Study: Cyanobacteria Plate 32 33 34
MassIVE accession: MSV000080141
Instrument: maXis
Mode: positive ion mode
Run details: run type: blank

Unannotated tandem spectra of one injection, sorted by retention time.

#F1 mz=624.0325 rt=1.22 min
622.030:100;
558.011:7;
541.019:5;
540.005:11;
475.996:5;
455.985:5;
415.971:8;
413.978:10;
393.970:5;
351.959:8;
331.956:7

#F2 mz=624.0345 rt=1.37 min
622.030:100;
540.007:10;
477.989:6;
475.986:5;
455.989:5;
435.981:4;
393.970:6;
373.961:4;
331.954:5

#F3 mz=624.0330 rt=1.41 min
624.037:7;
622.029:100;
558.012:9;
540.003:10;
477.987:7;
475.990:9;
456.985:4;
415.976:6;
393.970:6;
313.203:4;
290.924:4;
274.926:5

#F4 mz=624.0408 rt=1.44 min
622.027:100;
558.020:5;
540.011:11;
477.988:11;
475.990:13;
455.985:7;
393.969:11;
351.960:4;
289.945:4;
274.933:4;
254.920:5

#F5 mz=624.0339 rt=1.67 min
624.032:7;
622.027:100;
558.016:7;
540.005:11;
477.987:13;
475.999:7;
455.996:6;
413.972:5;
393.970:5;
288.929:5;
269.936:4

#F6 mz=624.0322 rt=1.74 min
622.030:100;
558.012:6;
540.007:13;
477.991:5;
475.994:10;
457.981:4;
455.990:6;
393.974:11

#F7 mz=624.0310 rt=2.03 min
624.037:7;
622.027:100;
558.015:6;
540.006:12;
477.989:7;
455.990:5;
415.971:5;
393.974:8;
351.961:7;
331.956:4;
290.924:7;
269.939:6

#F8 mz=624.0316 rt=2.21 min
622.032:100;
558.020:6;
540.007:10;
475.994:7;
455.988:8;
413.975:5;
393.967:5;
331.952:4

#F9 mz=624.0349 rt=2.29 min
624.036:5;
622.031:100;
558.020:6;
540.006:19;
477.987:4;
476.003:5;
455.988:10;
413.979:7;
393.968:10;
373.966:7;
351.958:4;
331.955:6

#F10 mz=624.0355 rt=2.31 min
622.029:100;
558.015:7;
540.006:13;
477.987:7;
475.990:11;
455.989:8;
413.982:11;
393.971:6;
351.962:5;
331.951:4;
329.965:6;
291.936:8;
247.934:5

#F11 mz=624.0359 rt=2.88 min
624.033:5;
622.028:100;
540.004:15;
475.997:5;
455.988:6;
415.972:4;
413.975:10;
393.969:6;
245.935:5

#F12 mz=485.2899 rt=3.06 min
470.288:26;
468.315:26;
467.324:29;
466.315:67;
449.307:47;
448.304:33;
432.303:36;
431.296:46;
430.293:41;
413.265:57;
412.284:100;
338.261:41;
337.248:37;
319.240:28;
243.176:39;
229.160:26;
227.181:38;
227.141:34;
209.131:30;
158.080:37

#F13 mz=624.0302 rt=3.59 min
622.161:7;
622.107:9;
622.029:100;
558.024:7;
540.002:10;
477.984:10;
475.992:9;
455.991:12;
415.968:5;
413.975:5;
393.968:5;
373.965:6;
352.947:7;
351.970:7;
331.947:5;
267.943:7

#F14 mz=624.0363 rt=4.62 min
622.026:100;
558.017:6;
540.003:11;
477.989:8;
457.974:8;
455.987:14;
413.978:7;
393.972:6;
354.945:6;
331.957:7;
267.942:5

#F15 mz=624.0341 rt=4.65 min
624.040:5;
622.030:100;
558.017:6;
540.007:12;
477.991:6;
476.993:6;
455.998:6;
393.974:6;
352.944:4;
351.962:9;
331.947:5;
289.940:6;
269.932:8

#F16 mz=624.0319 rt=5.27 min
622.028:100;
558.028:7;
541.016:6;
540.002:11;
477.997:8;
337.098:4

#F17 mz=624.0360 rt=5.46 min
622.028:100;
558.016:5;
540.995:6;
540.005:25;
477.988:6;
415.969:6;
393.960:16;
331.950:5

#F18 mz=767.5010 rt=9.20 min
438.224:33;
437.222:100;
419.210:7;
331.284:6;
313.271:7;
229.223:6;
211.206:16;
209.192:6;
209.011:6;
191.001:26;
137.132:6;
109.103:6

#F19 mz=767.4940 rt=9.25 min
523.474:8;
439.220:12;
438.225:13;
437.221:100;
409.192:10;
331.284:6;
313.273:11;
211.206:16;
209.014:4;
194.194:6;
193.000:6;
191.003:16;
137.129:6;
110.036:4;
109.101:8;
95.082:6

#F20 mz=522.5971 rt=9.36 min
522.598:100;
520.485:20

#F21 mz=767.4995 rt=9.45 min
523.468:5;
439.221:7;
438.221:30;
437.221:100;
419.206:8;
409.185:6;
314.286:8;
313.270:7;
239.234:5;
211.207:26;
209.016:5;
190.999:22;
137.134:8

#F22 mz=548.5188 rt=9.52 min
548.519:100;
546.502:11;
105.070:8

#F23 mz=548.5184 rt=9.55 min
548.519:100;
444.445:9;
184.897:4;
105.069:7

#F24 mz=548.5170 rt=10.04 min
548.518:100;
546.500:7;
444.454:4;
332.684:5;
240.079:3;
106.072:9;
105.070:7

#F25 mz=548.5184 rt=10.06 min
548.518:100;
444.451:10;
105.071:5

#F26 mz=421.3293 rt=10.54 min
421.328:100;
400.235:6;
395.235:8;
190.105:6;
172.098:8

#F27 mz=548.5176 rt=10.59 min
548.519:100;
546.512:10;
546.406:6;
545.377:7;
405.233:7;
265.074:9

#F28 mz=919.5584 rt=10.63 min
919.558:68;
901.536:8;
885.543:7;
678.300:13;
677.299:16;
659.286:18;
593.271:6;
592.262:42;
591.352:10;
591.259:100;
560.238:10;
559.235:11;
547.221:6;
532.242:7;
531.240:14;
518.227:7;
492.280:6;
486.220:5;
477.259:15;
476.256:9;
300.943:7;
190.091:6

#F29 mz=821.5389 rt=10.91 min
821.539:100;
819.703:10;
819.514:7;
818.535:5;
817.505:9;
734.623:9;
694.584:13;
610.537:7;
549.508:5;
549.327:10;
313.270:5;
230.993:6

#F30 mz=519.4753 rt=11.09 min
519.475:100;
270.316:93;
266.124:34;
105.069:41
